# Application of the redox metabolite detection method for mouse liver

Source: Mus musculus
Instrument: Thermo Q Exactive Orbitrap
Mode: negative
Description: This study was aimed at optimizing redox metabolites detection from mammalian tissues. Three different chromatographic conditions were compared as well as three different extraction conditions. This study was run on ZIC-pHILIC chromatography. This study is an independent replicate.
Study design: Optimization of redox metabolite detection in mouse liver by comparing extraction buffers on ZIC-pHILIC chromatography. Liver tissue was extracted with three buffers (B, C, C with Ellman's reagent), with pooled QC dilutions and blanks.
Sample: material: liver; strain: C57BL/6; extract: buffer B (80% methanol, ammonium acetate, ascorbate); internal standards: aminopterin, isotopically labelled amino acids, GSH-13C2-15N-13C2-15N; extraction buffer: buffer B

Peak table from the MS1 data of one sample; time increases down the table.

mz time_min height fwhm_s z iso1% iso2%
498.044 9.79 3.7e4 13 - - -
244.033 9.79 3.0e4 10 - - -
542.007 9.79 2.9e4 3 - - -
500.072 9.79 2.5e4 11 - - -
118.952 9.79 2.4e4 9 - - -
199.134 9.79 2.0e4 14 - - -
217.083 9.79 1.8e4 8 - - -
112.040 9.81 3.8e4 134 - - -
93.019 9.81 2.7e4 6 - - -
228.932 9.81 2.7e4 11 - - -
286.093 9.81 2.7e4 9 - - -
248.955 9.81 2.2e4 7 - - -
172.025 9.81 2.0e4 36 - - -
741.134 9.81 1.9e4 8 - - -
774.048 9.81 1.8e4 6 - - -
318.060 9.83 2.4e4 8 - - -
160.062 9.84 1.1e5 17 - - -
96.977 9.84 1.0e5 8 - - -
122.985 9.84 9.1e4 14 - - -
170.998 9.84 8.3e4 6 - - -
152.012 9.84 5.3e4 11 - - -
338.963 9.84 5.1e4 9 - - -
168.043 9.84 2.5e4 8 - - -
297.883 9.84 2.4e4 5 - - -
280.036 9.84 2.3e4 8 - - -
234.026 9.84 2.2e4 8 - - -
166.015 9.84 1.9e4 11 - - -
348.008 9.84 1.8e4 8 - - -
233.191 9.84 1.8e4 9 - - -
390.081 9.86 5.1e4 6 - - -
376.055 9.86 5.1e4 11 - - -
224.024 9.86 1.2e5 11 - - -
326.026 9.86 8.7e4 9 - - -
752.066 9.86 5.1e4 9 - - -
404.939 9.86 4.4e4 8 - - -
386.063 9.86 4.2e4 8 - - -
105.936 9.86 3.7e4 82 - - -
347.039 9.86 3.3e4 6 - - -
232.968 9.86 3.2e4 19 - - -
458.107 9.86 2.4e4 5 - - -
592.033 9.86 2.1e4 5 - - -
257.240 9.86 2.0e4 6 - - -
559.122 9.86 1.9e4 8 - - -
160.025 9.86 1.8e4 11 - - -
478.091 9.88 1.3e5 12 1 18 -
343.091 9.88 3.0e4 14 - - -
332.039 9.88 2.9e4 9 - - -
397.131 9.88 2.4e4 18 - - -
272.955 9.89 8.8e4 11 - - -
526.086 9.89 8.7e4 9 - - -
174.089 9.89 5.8e4 16 - - -
116.035 9.89 3.5e4 53 - - -
171.018 9.89 3.4e4 9 - - -
95.962 9.89 2.5e4 12 - - -
159.030 9.89 2.1e4 11 - - -
291.160 9.89 1.8e4 8 - - -
504.078 9.89 1.8e4 9 - - -
273.984 9.89 1.8e4 9 - - -
570.052 9.91 2.0e4 11 - - -
386.985 9.91 1.3e5 13 - - -
559.000 9.91 8.7e4 9 - - -
548.068 9.91 7.5e4 8 1 8 -
131.083 9.91 7.4e4 14 - - -
161.009 9.91 6.5e4 30 - - -
122.025 9.91 6.0e4 124 - - -
210.986 9.91 5.5e4 17 - - -
343.042 9.91 4.9e4 10 - - -
331.126 9.91 4.1e4 9 - - -
254.963 9.91 4.0e4 11 - - -
93.019 9.91 3.7e4 6 - - -
731.015 9.91 3.7e4 10 - - -
698.104 9.91 2.6e4 9 - - -
355.077 9.91 2.2e4 8 - - -
560.962 9.91 2.1e4 6 - - -
236.174 9.91 2.0e4 5 - - -
251.165 9.91 1.8e4 5 - - -
391.029 9.93 4.7e4 10 - - -
380.967 9.93 3.9e4 10 - - -
226.964 9.94 1.1e5 16 - - -
171.013 9.94 1.1e5 15 - - -
138.020 9.94 8.9e4 57 - - -
304.115 9.94 6.6e4 15 - - -
515.034 9.94 4.5e4 6 - - -
152.996 9.94 3.9e4 15 - - -
709.034 9.94 3.8e4 10 - - -
552.981 9.94 3.6e4 8 - - -
402.949 9.94 2.9e4 13 - - -
96.985 9.94 2.9e4 60 - - -
230.973 9.94 2.8e4 13 - - -
380.978 9.94 2.4e4 12 - - -
114.056 9.94 2.3e4 6 - - -
171.023 9.94 2.2e4 7 - - -
406.040 9.94 1.9e4 6 - - -
233.191 9.94 1.8e4 13 - - -
472.063 9.96 3.6e4 10 - - -
250.973 9.96 3.2e4 9 - - -
465.193 9.96 2.5e4 8 - - -
358.019 9.96 2.4e4 9 - - -
538.019 9.96 2.1e4 10 - - -
365.049 9.96 1.1e5 12 1 13 -
566.980 9.96 1.1e5 7 1 24 -
171.000 9.96 9.2e4 7 - - -
115.004 9.96 9.0e4 36 - - -
381.045 9.96 8.2e4 11 - - -
437.162 9.96 8.2e4 4 - - -
351.006 9.96 7.3e4 10 - - -
497.198 9.96 7.2e4 8 1 21 -
367.065 9.96 6.2e4 12 - - -
278.052 9.96 5.7e4 14 - - -
483.183 9.96 5.2e4 10 1 49 -
248.946 9.96 4.9e4 19 - - -
274.980 9.96 4.6e4 14 - - -
333.023 9.96 4.6e4 11 - - -
186.004 9.96 4.6e4 11 - - -
366.006 9.96 4.3e4 10 - - -
538.979 9.96 4.0e4 6 - - -
364.991 9.96 3.4e4 10 - - -
511.214 9.96 3.3e4 9 - - -
595.022 9.96 2.9e4 6 - - -
158.994 9.96 2.8e4 16 - - -
344.972 9.96 2.7e4 17 - - -
270.932 9.96 2.5e4 6 - - -
196.011 9.96 2.4e4 31 - - -
518.070 9.96 2.3e4 11 - - -
307.044 9.96 2.2e4 9 - - -
445.052 9.96 2.1e4 7 - - -
123.045 9.96 2.0e4 14 - - -
334.947 9.96 2.0e4 6 - - -
149.061 9.96 1.9e4 6 - - -
280.207 9.96 1.8e4 7 - - -
598.037 9.98 5.8e4 9 1 16 -
319.044 9.98 3.1e4 12 - - -
444.944 9.98 2.2e4 10 - - -
219.015 9.99 9.2e4 16 - - -
232.981 9.99 8.6e4 11 - - -
620.021 9.99 8.0e4 9 - - -
214.971 9.99 6.3e4 21 - - -
290.968 9.99 5.9e4 16 - - -
208.962 9.99 5.7e4 17 - - -
209.030 9.99 5.6e4 26 - - -
423.008 9.99 5.3e4 12 - - -
513.123 9.99 4.7e4 17 1 22 -
347.060 9.99 4.5e4 19 - - -
408.966 9.99 3.6e4 12 - - -
792.036 9.99 3.1e4 9 - - -
183.103 9.99 2.8e4 79 - - -
155.071 9.99 2.8e4 38 - - -
256.970 9.99 2.6e4 11 - - -
252.955 9.99 2.6e4 14 - - -
580.982 9.99 2.5e4 6 - - -
163.113 9.99 2.3e4 70 - - -
348.034 9.99 2.3e4 8 - - -
371.020 9.99 2.3e4 5 - - -
201.113 9.99 2.1e4 32 - - -
334.126 9.99 2.1e4 10 - - -
130.051 9.99 2.0e4 10 - - -
245.971 10.01 2.0e4 13 - - -
211.002 10.03 8.3e4 18 - - -
273.038 10.03 6.7e4 16 - - -
341.005 10.03 5.5e4 11 - - -
555.011 10.03 4.2e4 8 - - -
103.040 10.03 3.8e4 77 - - -
123.009 10.03 3.6e4 55 - - -
364.052 10.03 3.2e4 10 - - -
231.016 10.03 3.1e4 9 - - -
642.003 10.03 2.6e4 11 - - -
386.929 10.03 2.6e4 10 - - -
125.061 10.03 2.4e4 26 - - -
504.000 10.03 2.2e4 18 - - -
422.949 10.03 2.0e4 7 - - -
336.071 10.03 1.9e4 11 - - -
466.003 10.05 6.1e4 15 1 22 22
280.023 10.06 1.0e5 12 - - -
517.025 10.06 7.4e4 10 - - -
247.049 10.06 3.2e4 11 - - -
800.075 10.06 2.7e4 11 - - -
108.046 10.06 2.5e4 45 - - -
227.129 10.06 2.4e4 8 - - -
119.035 10.06 2.4e4 65 - - -
141.056 10.06 2.1e4 28 - - -
553.048 10.08 2.4e4 10 - - -
99.009 10.10 1.1e5 36 - - -
303.035 10.10 1.0e5 15 2 38 -
647.067 10.10 9.6e4 8 1 22 -
111.009 10.10 9.1e4 138 - - -
111.020 10.10 9.0e4 12 - - -
493.027 10.10 5.4e4 9 - - -
478.984 10.10 4.7e4 9 - - -
515.056 10.10 4.6e4 9 - - -
324.946 10.10 3.9e4 9 - - -
221.182 10.10 3.1e4 17 - - -
251.004 10.10 3.0e4 8 - - -
142.999 10.10 3.0e4 18 - - -
149.010 10.10 2.9e4 219 - - -
539.006 10.10 2.8e4 9 - - -
429.032 10.10 2.7e4 18 - - -
211.134 10.10 2.3e4 36 - - -
363.009 10.10 2.0e4 9 - - -
165.060 10.10 1.9e4 18 - - -
223.077 10.10 1.9e4 22 - - -
328.981 10.10 1.8e4 7 - - -
494.047 10.10 1.8e4 12 - - -
448.005 10.12 1.2e5 21 1 22 -
366.993 10.12 8.2e4 13 1 17 -
469.987 10.12 3.3e4 15 - - -
400.969 10.12 2.7e4 11 - - -
337.056 10.12 2.7e4 14 - - -
230.022 10.12 2.5e4 11 - - -
669.049 10.12 2.0e4 9 - - -
203.068 10.14 9.7e4 13 - - -
150.020 10.14 4.9e4 15 - - -
246.968 10.14 4.6e4 9 - - -
378.987 10.14 3.2e4 11 - - -
390.982 10.14 3.1e4 13 - - -
186.039 10.14 2.7e4 18 - - -
323.009 10.14 2.5e4 10 - - -
750.064 10.14 2.5e4 15 - - -
210.029 10.14 2.5e4 9 - - -
353.201 10.14 2.3e4 23 - - -
136.992 10.14 2.3e4 11 - - -
639.049 10.14 2.2e4 8 - - -
549.020 10.14 2.1e4 7 - - -
145.087 10.14 1.9e4 16 - - -
382.996 10.14 1.8e4 7 - - -
538.029 10.14 1.8e4 8 - - -
428.027 10.16 1.2e5 19 - - -
644.026 10.16 2.5e4 13 - - -
341.109 10.16 2.3e4 18 - - -
650.041 10.17 7.1e4 13 1 22 -
185.057 10.17 6.2e4 13 - - -
231.051 10.17 4.0e4 12 - - -
227.997 10.17 3.4e4 15 - - -
286.060 10.17 2.7e4 9 - - -
388.975 10.17 2.0e4 12 - - -
125.900 10.17 1.9e4 18 - - -
212.075 10.17 1.8e4 18 - - -
163.077 10.17 1.8e4 9 - - -
384.991 10.17 1.8e4 7 - - -
488.104 10.19 2.8e4 11 - - -
145.014 10.21 6.1e4 18 - - -
313.931 10.21 5.7e4 13 - - -
672.022 10.21 3.9e4 10 - - -
174.052 10.21 3.5e4 11 - - -
509.082 10.21 2.8e4 12 - - -
194.940 10.21 2.8e4 28 - - -
333.060 10.21 2.5e4 18 - - -
125.097 10.21 2.5e4 53 - - -
225.049 10.21 2.1e4 6 - - -
207.139 10.21 2.1e4 24 - - -
212.955 10.21 2.1e4 9 - - -
105.056 10.21 2.0e4 28 - - -
167.037 10.21 2.0e4 15 - - -
259.013 10.21 1.9e4 9 - - -
153.031 10.21 1.8e4 18 - - -
404.105 10.23 3.0e4 9 - - -
173.958 10.25 6.3e4 24 - - -
258.038 10.25 4.7e4 12 - - -
246.930 10.25 3.8e4 23 - - -
184.968 10.25 3.8e4 26 - - -
351.099 10.25 3.3e4 10 - - -
334.896 10.25 2.9e4 15 - - -
294.180 10.25 2.9e4 20 - - -
97.030 10.25 2.8e4 20 - - -
135.945 10.25 2.7e4 30 - - -
613.143 10.25 2.6e4 12 - - -
190.973 10.25 2.5e4 11 - - -
199.025 10.25 2.3e4 26 - - -
165.997 10.25 1.9e4 42 - - -
280.905 10.25 1.8e4 21 - - -
162.960 10.28 1.0e5 24 - - -
180.958 10.28 4.7e4 24 - - -
294.904 10.28 4.1e4 15 - - -
220.147 10.28 3.7e4 8 - - -
140.966 10.28 3.6e4 28 - - -
171.041 10.28 2.1e4 13 - - -
138.942 10.28 2.0e4 24 - - -
229.083 10.28 1.9e4 8 - - -
238.889 10.28 1.8e4 22 - - -
310.878 10.30 1.9e4 19 - - -
232.925 10.32 1.1e5 23 - - -
188.939 10.32 1.1e5 26 - - -
204.913 10.32 6.6e4 24 - - -
262.908 10.32 6.5e4 19 - - -
328.880 10.32 3.5e4 22 - - -
93.019 10.32 2.9e4 13 - - -
155.947 10.32 2.6e4 13 - - -
295.885 10.32 2.4e4 14 - - -
134.973 10.32 2.2e4 31 - - -
162.093 10.32 2.2e4 26 - - -
233.924 10.32 2.2e4 14 - - -
298.914 10.32 2.2e4 26 - - -
349.045 10.32 2.1e4 12 - - -
294.135 10.32 2.0e4 24 - - -
292.892 10.32 2.0e4 23 - - -
320.896 10.32 1.9e4 22 - - -
312.914 10.32 1.8e4 19 - - -
394.852 10.34 2.1e4 14 - - -
206.950 10.35 9.2e4 24 - - -
244.906 10.35 4.1e4 20 - - -
231.028 10.35 2.8e4 12 - - -
276.932 10.35 2.6e4 19 - - -
412.987 10.35 2.5e4 8 - - -
225.186 10.35 1.9e4 19 - - -
166.958 10.35 1.9e4 18 - - -
382.551 10.35 1.9e4 16 - - -
391.004 10.37 6.4e4 13 - - -
228.932 10.39 1.2e5 24 - - -
140.978 10.39 9.7e4 28 - - -
173.016 10.39 6.7e4 15 - - -
258.921 10.39 3.8e4 24 - - -
199.134 10.39 2.5e4 7 - - -
130.051 10.39 2.3e4 42 - - -
310.902 10.39 2.1e4 9 - - -
239.034 10.39 2.0e4 9 - - -
247.031 10.41 2.0e4 15 - - -
174.955 10.43 3.9e4 28 - - -
267.074 10.43 3.1e4 12 - - -
144.976 10.43 2.8e4 31 - - -
297.107 10.43 2.8e4 8 - - -
277.145 10.43 2.7e4 19 - - -
185.009 10.43 2.6e4 11 - - -
256.891 10.43 2.1e4 20 - - -
187.061 10.43 2.1e4 33 - - -
304.951 10.43 1.8e4 9 - - -
275.125 10.46 1.1e5 11 - - -
103.004 10.46 5.1e4 18 - - -
163.025 10.46 3.6e4 18 - - -
151.077 10.46 2.4e4 66 - - -
328.925 10.46 2.3e4 22 - - -
269.212 10.46 1.9e4 7 - - -
254.944 10.46 1.8e4 10 - - -
278.013 10.48 1.9e4 12 - - -
199.098 10.50 3.3e4 123 - - -
235.954 10.50 3.1e4 12 - - -
220.936 10.50 2.9e4 11 - - -
250.948 10.50 2.4e4 22 - - -
145.014 10.50 2.2e4 11 - - -
215.018 10.50 2.2e4 9 - - -
213.143 10.50 2.1e4 54 - - -
161.994 10.50 2.1e4 15 - - -
267.958 10.50 2.1e4 9 - - -
198.986 10.54 8.0e4 20 - - -
201.986 10.54 3.4e4 9 - - -
304.068 10.54 3.0e4 15 - - -
206.031 10.54 2.3e4 15 - - -
212.075 10.54 2.0e4 15 - - -
297.009 10.56 1.8e4 18 - - -
133.019 10.57 6.6e4 13 - - -
154.996 10.57 4.4e4 20 - - -
86.025 10.57 4.2e4 28 - - -
112.004 10.57 3.2e4 24 - - -
223.134 10.57 3.2e4 10 - - -
280.874 10.57 2.9e4 5 - - -
174.005 10.57 2.4e4 15 - - -
168.013 10.57 2.4e4 35 - - -
344.027 10.57 2.0e4 12 - - -
297.244 10.57 1.9e4 12 - - -
236.988 10.59 1.2e5 15 1 19 -
314.966 10.59 4.5e4 11 - - -
337.078 10.59 3.5e4 14 - - -
259.971 10.59 3.4e4 10 - - -
377.071 10.59 2.0e4 14 - - -
275.022 10.61 4.8e4 7 - - -
72.993 10.61 3.7e4 28 - - -
319.012 10.61 2.8e4 9 - - -
190.973 10.61 2.3e4 18 - - -
453.066 10.61 2.3e4 10 - - -
201.113 10.61 2.2e4 22 - - -
308.992 10.61 2.2e4 9 - - -
503.162 10.61 2.1e4 8 - - -
133.020 10.65 5.8e4 13 - - -
378.982 10.65 5.4e4 14 - - -
260.892 10.65 4.8e4 20 - - -
133.009 10.65 4.6e4 11 - - -
252.973 10.65 3.7e4 10 - - -
196.929 10.65 3.6e4 33 - - -
335.043 10.65 3.5e4 9 - - -
254.875 10.65 3.0e4 18 - - -
318.945 10.65 2.3e4 13 - - -
94.030 10.65 2.1e4 55 - - -
157.051 10.65 2.0e4 35 - - -
434.865 10.65 2.0e4 16 - - -
180.952 10.65 1.9e4 11 - - -
194.947 10.68 1.1e5 15 - - -
176.936 10.68 9.2e4 20 - - -
177.004 10.68 8.4e4 22 - - -
198.918 10.68 8.2e4 22 - - -
136.962 10.68 6.7e4 39 - - -
336.888 10.68 6.1e4 15 - - -
314.906 10.68 5.9e4 15 - - -
312.995 10.68 4.7e4 12 - - -
136.950 10.68 4.2e4 28 - - -
261.038 10.68 3.4e4 12 - - -
146.994 10.68 3.0e4 13 - - -
235.992 10.68 2.7e4 20 - - -
476.959 10.68 2.1e4 11 - - -
112.999 10.68 2.1e4 54 - - -
220.900 10.70 5.3e4 13 - - -
357.000 10.70 5.3e4 13 - - -
254.913 10.70 3.5e4 14 - - -
